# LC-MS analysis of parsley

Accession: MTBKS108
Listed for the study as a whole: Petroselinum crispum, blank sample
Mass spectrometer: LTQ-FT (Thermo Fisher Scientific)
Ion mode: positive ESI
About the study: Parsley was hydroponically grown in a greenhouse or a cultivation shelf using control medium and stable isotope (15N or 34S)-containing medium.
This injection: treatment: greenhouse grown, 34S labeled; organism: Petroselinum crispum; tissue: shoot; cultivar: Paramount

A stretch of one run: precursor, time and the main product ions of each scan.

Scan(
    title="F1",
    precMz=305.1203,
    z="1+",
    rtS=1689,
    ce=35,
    productMz=np.array([142.026, 143.072, 181.963, 184.944, 201.019, 202.965, 259.156, 264.019, 267.307, 287.135, 288.080, 295.978]),
    I=np.array([4, 100, 19, 9, 4, 19, 20, 5, 4, 24, 7, 6])
)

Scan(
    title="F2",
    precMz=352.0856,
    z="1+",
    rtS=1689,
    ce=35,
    productMz=np.array([171.926, 189.913]),
    I=np.array([13, 100])
)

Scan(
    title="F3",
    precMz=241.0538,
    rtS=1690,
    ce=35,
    productMz=np.array([100.943, 134.983, 222.995]),
    I=np.array([5, 5, 100])
)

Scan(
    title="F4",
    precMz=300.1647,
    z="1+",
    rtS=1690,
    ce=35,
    productMz=np.array([120.968, 122.067, 125.153, 136.864, 169.207, 213.190, 227.095, 233.137, 242.298, 255.003, 257.018, 273.192, 282.326, 283.216, 284.050, 286.054, 287.026, 292.215, 295.049]),
    I=np.array([65, 26, 4, 4, 5, 11, 6, 19, 4, 24, 6, 10, 11, 79, 18, 100, 9, 13, 4])
)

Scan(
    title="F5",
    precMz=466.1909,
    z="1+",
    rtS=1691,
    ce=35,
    productMz=np.array([291.106, 449.307]),
    I=np.array([100, 5])
)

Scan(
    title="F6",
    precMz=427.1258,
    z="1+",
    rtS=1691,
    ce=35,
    productMz=np.array([129.027, 165.123, 172.072, 192.786, 197.195, 212.967, 214.057, 231.262, 233.212, 235.035, 247.231, 250.790, 264.047, 265.029, 294.190, 295.053, 310.235, 311.974, 326.945, 330.218, 352.001, 362.682, 366.253, 381.013, 408.348, 409.182, 410.189, 418.034]),
    I=np.array([23, 18, 17, 27, 44, 43, 94, 70, 20, 27, 43, 17, 72, 76, 57, 21, 29, 27, 33, 86, 76, 19, 22, 28, 79, 100, 17, 62])
)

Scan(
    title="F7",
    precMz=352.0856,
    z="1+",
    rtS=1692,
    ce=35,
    productMz=np.array([171.929, 189.960]),
    I=np.array([13, 100])
)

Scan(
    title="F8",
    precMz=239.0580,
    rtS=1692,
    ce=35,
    productMz=np.array([100.983, 132.939, 220.995]),
    I=np.array([5, 5, 100])
)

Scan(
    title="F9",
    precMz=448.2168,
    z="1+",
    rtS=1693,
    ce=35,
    productMz=np.array([166.095, 263.056, 361.171, 430.253]),
    I=np.array([56, 100, 5, 22])
)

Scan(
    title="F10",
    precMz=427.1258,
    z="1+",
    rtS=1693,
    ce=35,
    productMz=np.array([197.151, 213.116, 214.171, 215.075, 246.891, 248.074, 253.184, 261.295, 265.285, 281.113, 286.263, 287.211, 294.307, 312.229, 330.136, 351.403, 352.233, 357.390, 361.666, 363.088, 366.043, 373.335, 381.152, 391.400, 403.187, 409.437, 418.318, 418.964]),
    I=np.array([35, 68, 27, 13, 28, 5, 8, 6, 15, 12, 5, 5, 74, 32, 100, 12, 18, 6, 20, 12, 7, 6, 14, 5, 7, 30, 10, 12])
)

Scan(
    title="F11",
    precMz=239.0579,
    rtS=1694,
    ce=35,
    productMz=np.array([100.989, 132.960, 221.005]),
    I=np.array([6, 5, 100])
)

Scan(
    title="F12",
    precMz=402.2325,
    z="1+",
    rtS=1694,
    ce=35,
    productMz=np.array([195.039]),
    I=np.array([100])
)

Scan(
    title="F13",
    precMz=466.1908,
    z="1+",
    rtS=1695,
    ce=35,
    productMz=np.array([291.177]),
    I=np.array([100])
)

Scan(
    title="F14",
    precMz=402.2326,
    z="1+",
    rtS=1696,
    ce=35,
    productMz=np.array([195.019]),
    I=np.array([100])
)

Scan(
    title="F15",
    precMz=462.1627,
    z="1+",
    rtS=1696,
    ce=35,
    productMz=np.array([207.038, 210.021, 221.871, 252.019, 265.248, 265.876, 266.889, 284.984, 286.328, 287.214, 304.932, 321.072, 340.032, 350.369, 365.159, 375.241, 379.144, 382.306, 386.788, 391.786, 403.360, 409.867, 416.861, 419.453, 427.229, 433.096, 445.074, 453.476]),
    I=np.array([12, 12, 8, 23, 7, 8, 15, 9, 65, 100, 8, 8, 41, 10, 8, 8, 11, 17, 11, 17, 18, 12, 10, 9, 94, 15, 66, 13])
)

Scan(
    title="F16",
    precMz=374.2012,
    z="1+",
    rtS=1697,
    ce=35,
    productMz=np.array([195.144, 356.680]),
    I=np.array([100, 40])
)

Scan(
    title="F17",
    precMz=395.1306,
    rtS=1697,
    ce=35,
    productMz=np.array([230.164, 230.976, 233.199, 248.100, 263.215, 266.176, 305.056, 311.236, 323.993, 341.299, 342.098, 349.007, 351.243, 359.155, 377.227, 378.246, 386.224]),
    I=np.array([8, 6, 31, 100, 5, 6, 5, 6, 5, 5, 4, 15, 9, 10, 48, 7, 16])
)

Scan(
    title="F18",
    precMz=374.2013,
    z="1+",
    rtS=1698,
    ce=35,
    productMz=np.array([195.099, 356.210, 356.913]),
    I=np.array([100, 8, 31])
)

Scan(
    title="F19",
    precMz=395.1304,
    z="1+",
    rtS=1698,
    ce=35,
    productMz=np.array([179.971, 233.145, 240.783, 248.232, 261.806, 263.122, 283.271, 304.324, 310.952, 311.944, 313.083, 323.211, 330.961, 340.985, 342.088, 349.027, 350.126, 351.213, 358.036, 366.985, 369.829, 376.701, 379.180, 386.327]),
    I=np.array([4, 21, 6, 100, 5, 14, 11, 6, 9, 9, 4, 14, 10, 10, 4, 14, 6, 13, 5, 11, 12, 31, 5, 20])
)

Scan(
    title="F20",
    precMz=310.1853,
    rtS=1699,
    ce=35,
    productMz=np.array([127.922, 130.876, 163.887, 180.988, 182.069, 227.195, 235.228, 245.077, 247.307, 248.254, 251.008, 254.177, 264.282, 265.190, 267.323, 268.207, 274.128, 275.136, 283.236, 292.098, 293.037, 294.804, 300.925]),
    I=np.array([5, 5, 24, 88, 5, 9, 14, 4, 7, 4, 7, 4, 11, 6, 17, 6, 5, 12, 8, 100, 37, 5, 11])
)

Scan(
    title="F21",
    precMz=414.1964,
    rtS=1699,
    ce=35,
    productMz=np.array([169.968, 187.205, 199.003, 203.815, 217.971, 233.981, 250.942, 252.114, 265.062, 273.158, 275.007, 293.116, 301.273, 305.248, 312.067, 326.352, 327.110, 336.181, 340.138, 342.924, 367.974, 370.098, 377.955, 379.205, 386.225, 396.237, 397.335, 404.990]),
    I=np.array([9, 26, 11, 51, 10, 7, 8, 78, 15, 8, 13, 7, 19, 25, 17, 13, 17, 10, 7, 9, 6, 11, 13, 14, 9, 100, 11, 28])
)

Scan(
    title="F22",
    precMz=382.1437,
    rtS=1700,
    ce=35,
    productMz=np.array([218.083, 236.009, 251.997, 253.062, 307.159, 364.174]),
    I=np.array([5, 41, 11, 100, 9, 9])
)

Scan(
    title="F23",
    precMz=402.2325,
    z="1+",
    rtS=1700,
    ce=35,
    productMz=np.array([195.083, 196.010]),
    I=np.array([100, 46])
)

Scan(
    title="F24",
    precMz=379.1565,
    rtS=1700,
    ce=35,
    productMz=np.array([217.039, 218.046]),
    I=np.array([100, 4])
)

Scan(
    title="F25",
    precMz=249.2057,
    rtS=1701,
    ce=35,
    productMz=np.array([116.902, 172.945, 174.791, 193.102, 203.024, 204.798, 207.069, 231.018, 231.978]),
    I=np.array([15, 100, 7, 6, 9, 7, 5, 61, 5])
)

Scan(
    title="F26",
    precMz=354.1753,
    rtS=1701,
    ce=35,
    productMz=np.array([136.054, 138.909, 157.057, 175.003, 189.974, 192.135, 258.069, 268.084, 279.066, 293.970, 296.182, 308.985, 310.163, 320.302, 331.076, 336.225]),
    I=np.array([8, 9, 29, 100, 12, 14, 6, 9, 8, 9, 4, 6, 5, 9, 13, 28])
)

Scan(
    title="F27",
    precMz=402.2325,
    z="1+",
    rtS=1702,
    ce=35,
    productMz=np.array([195.053, 196.105]),
    I=np.array([100, 44])
)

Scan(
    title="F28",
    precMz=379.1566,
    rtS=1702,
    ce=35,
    productMz=np.array([217.045]),
    I=np.array([100])
)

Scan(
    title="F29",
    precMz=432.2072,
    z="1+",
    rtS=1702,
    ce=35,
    productMz=np.array([147.034, 165.996, 170.179, 195.219, 220.221, 225.095, 252.226, 253.046, 258.799, 269.318, 270.122, 283.051, 285.156, 303.347, 348.237, 388.249, 396.349, 405.380, 414.355, 415.104, 424.146]),
    I=np.array([6, 100, 6, 7, 25, 9, 24, 38, 8, 6, 23, 57, 4, 5, 7, 8, 5, 5, 89, 12, 10])
)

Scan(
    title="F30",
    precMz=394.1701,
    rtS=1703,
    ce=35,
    productMz=np.array([161.926, 215.034, 230.993, 232.127, 248.211, 255.959, 265.087, 281.979, 289.201, 295.268, 307.365, 311.020, 314.688, 322.871, 330.051, 334.274, 335.014, 340.688, 342.706, 347.920, 350.220, 353.022, 358.399, 367.161, 376.154, 377.001, 384.227, 385.204]),
    I=np.array([27, 22, 6, 100, 9, 6, 95, 11, 15, 7, 21, 38, 7, 57, 6, 5, 5, 18, 10, 10, 38, 8, 14, 5, 33, 12, 7, 13])
)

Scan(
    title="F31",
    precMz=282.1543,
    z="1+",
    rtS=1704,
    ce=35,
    productMz=np.array([94.996, 106.893, 109.080, 121.036, 123.144, 135.000, 149.047, 151.138, 152.062, 163.042, 168.987, 191.230, 202.948, 216.928, 230.747, 232.990, 238.023, 239.251, 247.165, 248.067, 249.023, 252.290, 254.010, 256.308, 266.126, 267.063, 269.926, 274.811]),
    I=np.array([24, 9, 11, 6, 11, 13, 17, 5, 12, 11, 6, 6, 5, 6, 17, 5, 9, 10, 14, 21, 22, 13, 7, 10, 100, 38, 35, 8])
)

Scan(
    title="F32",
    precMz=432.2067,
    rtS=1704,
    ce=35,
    productMz=np.array([166.106, 202.015, 220.044, 244.002, 270.245, 282.343, 283.011, 286.217, 309.232, 314.035, 348.136, 379.179, 384.886, 388.165, 408.957, 414.257, 414.958, 416.873]),
    I=np.array([80, 5, 36, 5, 18, 100, 61, 8, 5, 8, 12, 4, 10, 5, 10, 47, 25, 15])
)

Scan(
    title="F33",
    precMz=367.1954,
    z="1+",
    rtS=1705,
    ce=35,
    productMz=np.array([202.192, 205.140, 215.271, 224.163, 234.196, 243.201, 244.215, 247.177, 251.033, 264.189, 266.913, 271.090, 278.040, 279.701, 287.964, 291.329, 303.186, 305.072, 307.051, 318.952, 321.204, 322.213, 331.381, 339.315, 349.147, 358.122]),
    I=np.array([4, 41, 6, 6, 5, 5, 5, 12, 5, 10, 6, 5, 5, 6, 9, 7, 7, 4, 9, 9, 28, 35, 16, 7, 100, 15])
)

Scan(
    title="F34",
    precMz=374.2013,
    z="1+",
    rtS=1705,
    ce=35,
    productMz=np.array([195.070, 196.126, 262.227, 303.144, 317.242, 357.032, 357.815, 366.311]),
    I=np.array([76, 100, 41, 5, 4, 34, 71, 9])
)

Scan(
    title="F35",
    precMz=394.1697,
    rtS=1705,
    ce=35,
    productMz=np.array([172.004, 197.187, 208.906, 230.050, 232.037, 237.945, 240.171, 247.009, 255.148, 260.051, 265.159, 273.992, 276.245, 289.202, 296.074, 311.182, 322.913, 333.852, 335.201, 346.237, 349.206, 350.083, 376.180, 385.293]),
    I=np.array([5, 8, 8, 9, 47, 6, 6, 8, 8, 5, 100, 8, 4, 5, 8, 18, 13, 6, 11, 10, 9, 21, 21, 5])
)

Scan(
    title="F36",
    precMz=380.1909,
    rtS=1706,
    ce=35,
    productMz=np.array([217.039, 218.068, 219.161, 233.032, 234.065, 251.001, 305.184, 362.179]),
    I=np.array([84, 75, 9, 32, 32, 100, 7, 16])
)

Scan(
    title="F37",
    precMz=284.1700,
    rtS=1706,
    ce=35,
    productMz=np.array([94.982, 96.917, 104.973, 109.072, 110.949, 122.897, 130.021, 135.101, 146.161, 149.041, 151.049, 163.170, 167.073, 192.011, 203.136, 227.058, 230.110, 230.952, 238.154, 239.259, 247.208, 253.161, 253.898, 256.288, 265.178, 266.182, 266.904, 269.927]),
    I=np.array([14, 10, 14, 35, 8, 6, 11, 18, 6, 22, 11, 8, 12, 6, 11, 6, 7, 10, 14, 17, 32, 8, 10, 19, 40, 100, 40, 37])
)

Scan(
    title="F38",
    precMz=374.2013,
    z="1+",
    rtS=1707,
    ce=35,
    productMz=np.array([195.098, 196.119, 198.981, 262.151, 317.273, 357.250, 357.908, 365.682]),
    I=np.array([99, 100, 10, 33, 8, 48, 40, 9])
)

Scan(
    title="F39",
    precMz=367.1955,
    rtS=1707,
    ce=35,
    productMz=np.array([178.068, 187.208, 188.164, 192.191, 204.096, 205.111, 213.157, 218.898, 232.793, 244.954, 249.058, 251.949, 258.049, 265.058, 270.887, 280.122, 281.204, 305.292, 309.121, 313.990, 322.196, 331.072, 332.083, 344.924, 348.419, 349.295, 350.261, 353.291]),
    I=np.array([5, 24, 15, 16, 12, 77, 14, 7, 5, 6, 8, 10, 20, 5, 9, 4, 5, 11, 7, 8, 45, 20, 6, 10, 5, 100, 21, 5])
)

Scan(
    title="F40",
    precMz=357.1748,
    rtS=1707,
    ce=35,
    productMz=np.array([163.110, 177.098, 191.029, 195.134, 200.842, 237.244, 239.015, 244.232, 246.231, 248.869, 250.010, 252.978, 255.110, 255.733, 267.048, 271.239, 277.290, 279.089, 311.166, 312.346, 312.953, 314.126, 321.239, 328.200, 338.234, 339.213, 340.199, 342.376]),
    I=np.array([10, 25, 10, 7, 9, 14, 32, 6, 7, 10, 9, 8, 7, 7, 10, 12, 23, 11, 7, 9, 14, 8, 10, 16, 59, 100, 24, 10])
)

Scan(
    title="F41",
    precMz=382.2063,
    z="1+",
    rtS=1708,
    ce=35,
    productMz=np.array([167.104, 217.969, 220.052, 236.050, 253.141, 292.337, 293.045, 307.188, 364.054]),
    I=np.array([15, 5, 12, 23, 100, 4, 7, 9, 25])
)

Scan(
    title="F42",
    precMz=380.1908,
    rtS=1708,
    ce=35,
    productMz=np.array([216.986, 218.106, 219.096, 233.086, 234.138, 250.148, 251.116, 305.093, 362.274]),
    I=np.array([93, 100, 6, 31, 25, 4, 69, 10, 17])
)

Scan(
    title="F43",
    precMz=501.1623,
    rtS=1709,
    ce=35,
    productMz=np.array([162.928, 167.104, 195.142, 212.942, 233.045, 239.080, 285.210, 289.047, 321.100, 324.692, 339.113, 350.908, 355.044, 360.096, 369.973, 383.075, 397.956, 425.233, 426.266, 429.357, 454.998, 455.906, 457.660, 463.499, 465.330, 469.997, 470.838, 483.338]),
    I=np.array([12, 12, 7, 6, 8, 8, 9, 14, 14, 25, 67, 8, 11, 21, 13, 43, 39, 19, 55, 8, 11, 8, 17, 7, 34, 36, 10, 100])
)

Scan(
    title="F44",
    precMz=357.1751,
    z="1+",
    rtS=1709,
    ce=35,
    productMz=np.array([118.016, 128.996, 158.049, 162.957, 177.145, 185.031, 239.005, 267.268, 269.201, 270.102, 291.009, 296.283, 297.218, 306.908, 313.138, 321.860, 325.211, 327.111, 334.132, 338.381, 339.138, 347.955]),
    I=np.array([4, 5, 8, 11, 7, 6, 47, 17, 7, 4, 11, 4, 13, 6, 5, 21, 7, 8, 11, 64, 100, 41])
)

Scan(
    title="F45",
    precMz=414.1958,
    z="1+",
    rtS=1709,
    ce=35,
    productMz=np.array([164.023, 165.015, 180.988, 198.017, 220.920, 238.204, 247.043, 252.022, 260.167, 283.092, 285.284, 287.932, 289.307, 293.292, 294.857, 300.776, 306.719, 309.032, 322.009, 342.992, 353.439, 368.153, 369.985, 373.183, 378.975, 395.127, 396.294, 397.257]),
    I=np.array([22, 13, 8, 10, 18, 22, 22, 69, 12, 9, 9, 9, 13, 8, 10, 16, 15, 10, 16, 10, 9, 7, 24, 22, 31, 11, 100, 12])
)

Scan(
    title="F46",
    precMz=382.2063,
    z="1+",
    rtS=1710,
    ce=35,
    productMz=np.array([137.123, 166.942, 202.804, 218.033, 220.144, 235.991, 253.055, 292.910, 307.138, 346.387, 347.007, 364.135, 364.952]),
    I=np.array([5, 19, 5, 7, 20, 46, 100, 7, 14, 7, 5, 37, 4])
)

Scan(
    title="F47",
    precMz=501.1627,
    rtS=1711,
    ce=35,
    productMz=np.array([145.170, 163.058, 182.231, 273.254, 281.103, 301.241, 303.270, 321.046, 325.129, 339.187, 345.312, 353.316, 354.198, 357.310, 362.394, 365.913, 368.276, 370.706, 372.070, 392.285, 426.055, 435.176, 437.266, 457.138, 458.110, 474.270, 483.315, 484.326]),
    I=np.array([18, 51, 25, 15, 23, 21, 21, 51, 100, 78, 21, 24, 28, 15, 18, 31, 29, 21, 23, 22, 53, 28, 19, 24, 53, 50, 88, 17])
)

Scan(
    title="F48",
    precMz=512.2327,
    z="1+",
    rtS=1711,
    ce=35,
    productMz=np.array([148.029, 179.231, 187.241, 271.194, 307.198, 330.999, 336.163, 348.822, 350.226, 351.000, 358.997, 362.946, 365.308, 378.267, 391.899, 394.356, 422.383, 428.410, 447.356, 448.208, 454.050, 462.247, 467.494, 468.182, 480.224, 489.056, 494.275, 495.193]),
    I=np.array([14, 25, 11, 20, 17, 13, 72, 13, 97, 24, 27, 16, 17, 28, 17, 26, 13, 19, 32, 31, 36, 19, 15, 29, 34, 50, 100, 12])
)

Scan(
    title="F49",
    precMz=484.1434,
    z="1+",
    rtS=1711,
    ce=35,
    productMz=np.array([143.972, 171.974, 189.961]),
    I=np.array([23, 10, 100])
)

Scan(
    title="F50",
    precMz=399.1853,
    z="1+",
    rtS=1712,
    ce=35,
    productMz=np.array([172.901, 202.133, 215.231, 217.029, 218.258, 236.229, 237.025, 265.219, 267.105, 268.245, 269.919, 299.145, 313.856, 322.332, 324.249, 325.042, 332.807, 334.734, 336.904, 351.116, 353.391, 354.652, 356.332, 363.199, 374.771, 381.173, 382.445, 389.776]),
    I=np.array([60, 17, 16, 61, 18, 24, 91, 24, 14, 36, 49, 27, 18, 35, 13, 22, 27, 38, 19, 38, 16, 15, 18, 34, 27, 100, 22, 19])
)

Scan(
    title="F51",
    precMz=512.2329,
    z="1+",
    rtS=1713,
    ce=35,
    productMz=np.array([155.073, 182.997, 236.209, 318.732, 322.776, 326.994, 335.260, 336.158, 350.136, 351.332, 363.074, 367.170, 379.279, 380.232, 383.460, 388.813, 392.476, 393.867, 396.260, 416.336, 420.902, 424.484, 437.198, 444.367, 452.295, 458.348, 476.550, 494.287]),
    I=np.array([7, 8, 9, 27, 19, 7, 15, 21, 59, 16, 15, 8, 36, 11, 9, 9, 9, 10, 21, 13, 11, 11, 16, 12, 16, 10, 31, 100])
)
